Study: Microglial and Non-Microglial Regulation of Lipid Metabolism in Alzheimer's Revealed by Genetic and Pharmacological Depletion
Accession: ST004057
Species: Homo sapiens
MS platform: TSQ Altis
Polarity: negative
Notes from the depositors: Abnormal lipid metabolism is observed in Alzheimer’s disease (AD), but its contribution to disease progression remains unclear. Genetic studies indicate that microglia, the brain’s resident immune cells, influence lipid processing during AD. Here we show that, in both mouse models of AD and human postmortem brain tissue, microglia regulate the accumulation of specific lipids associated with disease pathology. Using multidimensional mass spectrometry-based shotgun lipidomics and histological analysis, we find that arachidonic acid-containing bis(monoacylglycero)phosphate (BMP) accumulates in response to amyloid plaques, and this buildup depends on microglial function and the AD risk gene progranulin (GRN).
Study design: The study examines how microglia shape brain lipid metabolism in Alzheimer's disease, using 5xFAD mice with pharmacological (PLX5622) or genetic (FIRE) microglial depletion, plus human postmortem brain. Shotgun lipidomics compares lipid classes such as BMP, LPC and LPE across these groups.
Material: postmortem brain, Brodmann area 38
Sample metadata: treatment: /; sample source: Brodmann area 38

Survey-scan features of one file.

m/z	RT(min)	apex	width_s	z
937.5	0.05	4.3e4	5	-
929.8	0.08	5.1e4	30	-
802.3	0.08	3.8e4	6	-
690.3	0.09	1.0e5	7	-
919.7	0.09	8.4e4	3	-
653.8	0.09	6.4e4	4	-
648.7	0.09	5.7e4	3	-
608.2	0.09	5.3e4	6	-
852.9	0.11	6.9e4	8	-
746.1	0.11	6.3e4	6	-
992.8	0.11	6.1e4	4	-
928.0	0.11	5.0e4	6	-
725.9	0.11	4.3e4	6	-
987.7	0.11	4.1e4	9	-
696.2	0.12	8.1e4	18	-
922.0	0.12	7.3e4	5	-
617.8	0.12	6.2e4	28	-
954.4	0.12	5.7e4	5	-
970.5	0.12	5.5e4	6	-
964.1	0.12	5.1e4	7	-
974.9	0.12	4.4e4	10	-
924.5	0.13	7.1e4	5	-
605.7	0.13	7.0e4	8	-
684.1	0.13	6.7e4	6	-
721.1	0.13	6.4e4	5	-
652.1	0.13	6.3e4	16	-
894.0	0.13	6.2e4	12	-
920.9	0.15	7.8e4	8	-
663.9	0.15	7.0e4	7	-
658.9	0.15	7.0e4	9	-
853.8	0.15	6.3e4	8	-
910.1	0.15	5.3e4	11	-
695.8	0.15	5.0e4	10	-
951.6	0.15	4.9e4	12	-
993.9	0.15	4.3e4	13	-
904.1	0.15	3.3e4	8	-
772.8	0.16	8.3e4	6	-
935.8	0.16	6.6e4	9	-
654.7	0.16	6.5e4	17	-
648.1	0.16	4.8e4	8	-
908.0	0.16	3.9e4	8	-
719.2	0.17	7.8e4	17	-
728.1	0.17	7.6e4	2	-
858.2	0.17	6.9e4	4	-
641.8	0.17	6.5e4	17	-
611.6	0.17	6.4e4	7	-
919.3	0.17	5.8e4	5	-
647.3	0.17	5.6e4	4	-
707.7	0.17	5.5e4	22	-
782.1	0.17	5.2e4	6	-
869.9	0.17	5.1e4	5	-
638.5	0.19	8.2e4	26	-
926.3	0.19	8.1e4	4	-
634.5	0.19	7.9e4	9	-
952.5	0.19	7.7e4	19	-
960.6	0.19	7.4e4	6	1
610.7	0.19	7.3e4	15	-
692.6	0.19	6.7e4	8	-
996.5	0.19	6.3e4	7	1
923.2	0.19	6.0e4	11	-
648.9	0.19	5.9e4	7	-
635.5	0.19	5.9e4	12	-
703.2	0.19	5.7e4	14	-
980.8	0.19	5.6e4	10	-
972.7	0.19	5.4e4	17	-
970.8	0.19	5.3e4	4	-
946.7	0.19	5.2e4	17	-
969.9	0.19	4.9e4	9	-
999.4	0.19	4.5e4	17	-
668.1	0.20	1.0e5	7	-
764.8	0.20	9.2e4	6	-
621.4	0.20	9.0e4	10	-
948.6	0.20	8.6e4	6	1
705.5	0.20	8.5e4	9	-
940.4	0.20	8.4e4	6	1
854.3	0.20	8.0e4	9	-
785.8	0.20	7.9e4	4	-
622.8	0.20	7.0e4	10	-
917.8	0.20	6.9e4	9	-
976.7	0.20	6.6e4	8	1
911.3	0.20	6.6e4	7	-
931.4	0.20	6.2e4	9	-
933.4	0.20	6.2e4	15	-
691.7	0.20	6.1e4	14	-
607.7	0.20	6.1e4	7	-
974.4	0.20	6.0e4	10	-
831.1	0.20	5.8e4	10	-
929.4	0.20	5.6e4	12	-
986.5	0.20	5.6e4	11	-
636.3	0.20	5.4e4	5	-
603.2	0.20	5.0e4	8	-
939.6	0.20	4.9e4	10	-
991.8	0.20	4.8e4	9	-
952.8	0.20	4.7e4	9	-
883.0	0.20	4.3e4	7	-
965.0	0.20	3.9e4	7	-
912.0	0.20	3.1e4	6	-
718.4	0.21	1.0e5	10	-
813.6	0.21	9.2e4	15	-
695.5	0.21	9.1e4	40	-
666.5	0.21	9.0e4	16	-
675.8	0.21	8.4e4	21	-
620.4	0.21	8.2e4	11	-
635.0	0.21	8.0e4	12	-
652.8	0.21	7.4e4	13	-
663.5	0.21	7.2e4	12	-
669.2	0.21	7.1e4	16	-
697.3	0.21	7.1e4	14	-
610.2	0.21	6.7e4	11	-
647.6	0.21	6.7e4	7	-
664.7	0.21	6.5e4	10	-
914.4	0.21	6.3e4	11	1
801.0	0.21	5.8e4	14	-
967.8	0.21	5.7e4	14	-
936.7	0.21	5.6e4	10	-
988.6	0.21	5.2e4	23	-
843.7	0.23	1.2e5	14	-
625.2	0.23	8.3e4	8	-
670.4	0.23	7.9e4	47	-
900.9	0.23	7.4e4	18	-
616.2	0.23	7.0e4	14	-
934.6	0.23	6.3e4	22	-
956.3	0.23	5.6e4	10	-
941.8	0.23	5.5e4	34	-
984.8	0.23	4.3e4	13	-
742.1	0.24	1.7e5	4	-
730.0	0.24	1.0e5	8	-
682.9	0.24	1.0e5	9	-
640.8	0.24	9.8e4	6	-
647.0	0.24	9.6e4	25	-
642.8	0.24	9.1e4	15	-
713.6	0.24	8.9e4	14	-
698.1	0.24	8.9e4	7	-
877.0	0.24	8.8e4	7	-
815.2	0.24	8.6e4	6	-
623.9	0.24	8.1e4	20	-
613.2	0.24	8.0e4	15	-
827.4	0.24	6.8e4	8	-
956.6	0.24	5.8e4	10	-
881.2	0.24	5.6e4	14	-
707.3	0.24	5.4e4	10	-
987.3	0.24	5.3e4	3	-
938.1	0.24	5.3e4	8	-
912.6	0.24	4.5e4	6	-
973.4	0.24	4.3e4	19	-
740.8	0.25	1.4e5	6	-
629.1	0.25	1.0e5	6	-
655.5	0.25	8.5e4	12	1
892.5	0.25	8.2e4	13	-
613.8	0.25	7.5e4	12	-
882.3	0.25	7.4e4	13	-
707.1	0.25	7.4e4	34	-
653.4	0.25	7.4e4	26	-
965.5	0.25	6.4e4	14	-
676.3	0.25	6.1e4	5	-
927.9	0.25	5.4e4	10	-
970.5	0.25	5.3e4	6	-
977.1	0.25	5.0e4	6	-
954.9	0.25	4.9e4	14	-
732.6	0.27	8.8e4	8	-
657.4	0.27	7.4e4	10	-
704.0	0.27	5.5e4	7	-
624.3	0.27	5.1e4	13	-
991.6	0.27	4.2e4	10	-
603.6	0.28	8.8e4	6	-
630.5	0.28	8.7e4	16	-
642.1	0.28	8.2e4	9	-
645.4	0.28	8.0e4	10	1
916.4	0.28	7.1e4	9	-
932.5	0.28	7.0e4	24	-
623.2	0.28	7.0e4	18	-
670.8	0.28	6.1e4	15	-
639.4	0.28	6.0e4	14	-
982.8	0.28	5.9e4	15	-
988.3	0.28	5.2e4	28	-
868.8	0.29	9.5e4	4	-
616.8	0.29	8.6e4	15	-
860.0	0.29	7.9e4	12	-
881.6	0.29	7.7e4	6	-
875.7	0.29	7.0e4	18	-
662.3	0.29	6.7e4	19	-
639.9	0.29	6.6e4	14	-
957.4	0.29	6.5e4	6	-
938.8	0.29	6.5e4	7	-
948.9	0.29	4.5e4	10	-
683.7	0.31	1.0e5	18	-
831.6	0.31	7.7e4	24	-
622.1	0.31	6.9e4	10	-
682.0	0.31	6.3e4	8	-
974.0	0.31	5.4e4	26	-
662.9	0.31	5.2e4	8	-
997.7	0.31	3.8e4	9	-
658.1	0.32	9.8e4	6	-
697.6	0.32	8.9e4	3	-
937.5	0.32	5.5e4	13	-
875.2	0.32	5.2e4	8	-
952.0	0.32	4.4e4	10	-
962.9	0.32	3.9e4	7	-
682.5	0.33	1.3e5	34	-
607.1	0.33	7.2e4	19	-
624.8	0.33	6.5e4	22	-
627.7	0.33	6.3e4	9	-
963.6	0.33	6.1e4	10	-
961.1	0.33	5.5e4	9	-
652.5	0.33	5.4e4	13	-
985.6	0.33	5.3e4	14	-
989.7	0.33	3.9e4	7	-
810.5	0.35	2.4e5	25	-
737.2	0.35	1.1e5	10	-
735.3	0.35	1.1e5	14	-
699.4	0.35	1.1e5	37	-
619.8	0.35	9.8e4	22	-
681.1	0.35	7.0e4	12	-
648.3	0.35	6.5e4	11	-
994.9	0.35	5.7e4	7	1
974.9	0.35	5.5e4	20	-
922.1	0.35	5.3e4	6	-
980.5	0.35	4.4e4	11	-
630.9	0.36	9.1e4	9	-
680.5	0.36	9.0e4	37	-
854.8	0.36	8.2e4	10	-
704.3	0.36	7.3e4	31	-
902.9	0.36	7.2e4	5	-
924.8	0.36	6.6e4	6	-
648.9	0.36	6.6e4	14	-
895.2	0.36	5.7e4	6	-
958.4	0.36	4.8e4	5	-
939.3	0.36	4.2e4	10	-
665.1	0.37	9.8e4	16	-
637.0	0.37	7.6e4	29	-
633.3	0.37	7.1e4	22	-
677.1	0.37	6.9e4	18	-
617.3	0.37	6.9e4	28	-
644.9	0.37	6.4e4	11	-
944.8	0.37	4.8e4	14	-
971.7	0.37	4.8e4	19	-
736.4	0.39	1.5e5	35	-
713.2	0.39	1.2e5	4	-
618.9	0.39	1.1e5	5	-
758.6	0.39	1.1e5	17	-
757.6	0.39	8.0e4	12	-
831.2	0.39	6.8e4	4	-
943.0	0.39	6.3e4	6	-
880.4	0.39	6.1e4	18	-
954.4	0.39	5.8e4	10	-
906.1	0.39	5.6e4	6	-
921.4	0.39	5.5e4	11	-
959.4	0.39	4.8e4	30	-
940.6	0.39	4.0e4	17	-
958.0	0.39	3.6e4	10	-
970.2	0.39	3.2e4	6	-
672.3	0.40	8.5e4	23	-
632.7	0.40	7.4e4	22	-
654.2	0.40	6.9e4	20	-
901.7	0.40	6.8e4	11	-
634.1	0.40	6.6e4	25	-
692.2	0.40	6.6e4	8	-
960.3	0.40	5.4e4	18	-
989.2	0.40	5.1e4	18	-
703.2	0.40	5.0e4	12	-
660.0	0.40	4.6e4	10	-
730.6	0.41	1.6e5	16	-
770.6	0.41	1.5e5	26	-
603.4	0.41	8.6e4	22	-
801.4	0.41	8.5e4	11	-
661.5	0.41	8.1e4	26	-
606.1	0.41	7.8e4	38	-
641.0	0.41	7.1e4	8	-
697.3	0.41	6.2e4	6	-
941.1	0.41	6.0e4	10	-
872.2	0.41	5.6e4	9	-
945.5	0.41	5.5e4	26	-
950.9	0.41	4.8e4	18	-
919.9	0.41	4.6e4	6	-
628.4	0.43	1.3e5	41	-
674.5	0.43	9.1e4	16	-
696.1	0.43	8.1e4	10	-
645.4	0.43	7.4e4	14	-
930.6	0.43	6.9e4	44	-
934.1	0.43	5.8e4	5	-
998.9	0.43	5.2e4	23	-
981.1	0.43	5.0e4	13	-
955.9	0.43	3.6e4	15	-
737.9	0.44	1.6e5	12	-
787.5	0.44	1.4e5	16	-
756.4	0.44	1.1e5	18	-
629.8	0.44	9.1e4	8	-
612.8	0.44	8.6e4	29	-
879.6	0.44	8.6e4	14	-
669.9	0.44	7.6e4	3	-
971.1	0.44	4.4e4	10	1
741.5	0.45	1.1e5	28	-
638.0	0.45	8.8e4	6	-
668.9	0.45	7.6e4	8	-
677.5	0.45	7.2e4	13	-
657.1	0.45	6.7e4	7	-
949.5	0.45	6.4e4	14	-
917.0	0.45	5.9e4	4	-
929.1	0.45	4.7e4	11	-
953.4	0.45	4.0e4	22	-
962.3	0.45	3.4e4	10	-
872.6	0.47	1.1e5	29	-
676.6	0.47	7.6e4	11	-
934.9	0.47	6.4e4	19	1
733.5	0.47	6.0e4	20	-
983.7	0.47	5.5e4	26	1
995.3	0.47	4.3e4	18	-
964.3	0.47	3.7e4	22	-
698.5	0.48	1.2e5	33	-
646.6	0.48	1.2e5	10	-
909.3	0.48	9.4e4	6	1
704.7	0.48	8.0e4	5	-
658.0	0.48	7.6e4	5	-
990.8	0.48	6.7e4	8	-
829.6	0.48	6.6e4	27	-
662.6	0.48	6.4e4	10	-
987.5	0.48	5.3e4	10	-
855.9	0.49	8.4e4	15	-
711.9	0.49	7.3e4	9	-
641.2	0.49	7.2e4	4	-
660.8	0.49	6.0e4	4	-
855.3	0.49	5.9e4	9	-
918.1	0.49	5.4e4	6	-
946.9	0.49	5.4e4	11	-
936.7	0.49	5.2e4	25	-
973.0	0.49	4.6e4	18	-
942.1	0.49	4.3e4	6	-
629.3	0.51	1.1e5	18	-
683.1	0.51	1.1e5	6	-
912.7	0.51	9.4e4	22	-
604.5	0.51	8.3e4	28	-
800.0	0.51	8.1e4	7	-
831.5	0.51	7.3e4	6	-
623.0	0.51	6.5e4	14	-
697.6	0.51	5.2e4	6	-
675.3	0.52	9.3e4	14	-
616.0	0.52	7.5e4	21	-
625.8	0.52	7.2e4	14	-
655.1	0.52	7.1e4	19	-
902.2	0.52	6.4e4	11	1
651.8	0.52	5.6e4	5	-
988.0	0.52	3.5e4	6	-
819.6	0.53	1.5e5	38	-
829.2	0.53	7.7e4	5	-
800.8	0.53	7.3e4	10	-
608.2	0.53	6.8e4	9	-
911.4	0.53	5.7e4	24	-
881.2	0.53	5.2e4	10	-
923.1	0.53	3.7e4	8	-
892.7	0.55	1.1e5	22	-
620.2	0.55	9.7e4	16	-
721.6	0.55	9.0e4	27	-
626.7	0.55	7.8e4	13	-
632.9	0.55	7.1e4	7	-
932.0	0.55	6.7e4	38	-
920.9	0.55	6.2e4	9	-
958.7	0.55	5.0e4	10	1
786.7	0.56	1.5e5	9	-
784.2	0.56	1.3e5	10	-
934.5	0.56	6.3e4	24	-
661.2	0.56	5.7e4	5	-
969.4	0.56	4.9e4	18	-
662.3	0.57	7.6e4	18	-
604.8	0.57	6.7e4	7	-
960.5	0.57	4.7e4	13	-
949.0	0.57	4.4e4	13	-
963.8	0.57	4.2e4	10	-
661.8	0.59	1.1e5	8	-
610.9	0.59	6.4e4	17	-
938.0	0.59	5.4e4	13	-
957.8	0.59	4.1e4	6	-
619.4	0.60	1.0e5	30	-
639.2	0.60	6.3e4	12	-
734.5	0.60	5.8e4	16	-
956.1	0.60	4.1e4	13	-
990.7	0.60	4.0e4	12	-
951.5	0.60	3.6e4	4	-
719.5	0.61	8.7e4	43	-
654.7	0.61	8.3e4	20	-
831.7	0.61	7.8e4	7	-
892.4	0.61	7.4e4	6	-
829.6	0.61	7.2e4	10	-
645.1	0.61	6.6e4	5	-
942.6	0.61	5.7e4	9	-
985.0	0.61	4.8e4	7	-
992.0	0.61	4.8e4	31	-
993.6	0.61	4.4e4	5	-
895.7	0.61	4.3e4	17	-
941.0	0.61	3.7e4	6	-
607.9	0.63	7.1e4	7	-
933.6	0.63	6.6e4	12	-
961.9	0.63	6.5e4	5	-
624.2	0.63	6.0e4	14	-
913.1	0.63	5.6e4	6	-
984.2	0.63	4.6e4	8	-
947.8	0.63	3.5e4	21	-
672.6	0.64	7.8e4	9	-
978.6	0.64	5.5e4	27	-
799.5	0.65	1.5e5	19	-
627.3	0.65	8.9e4	7	-
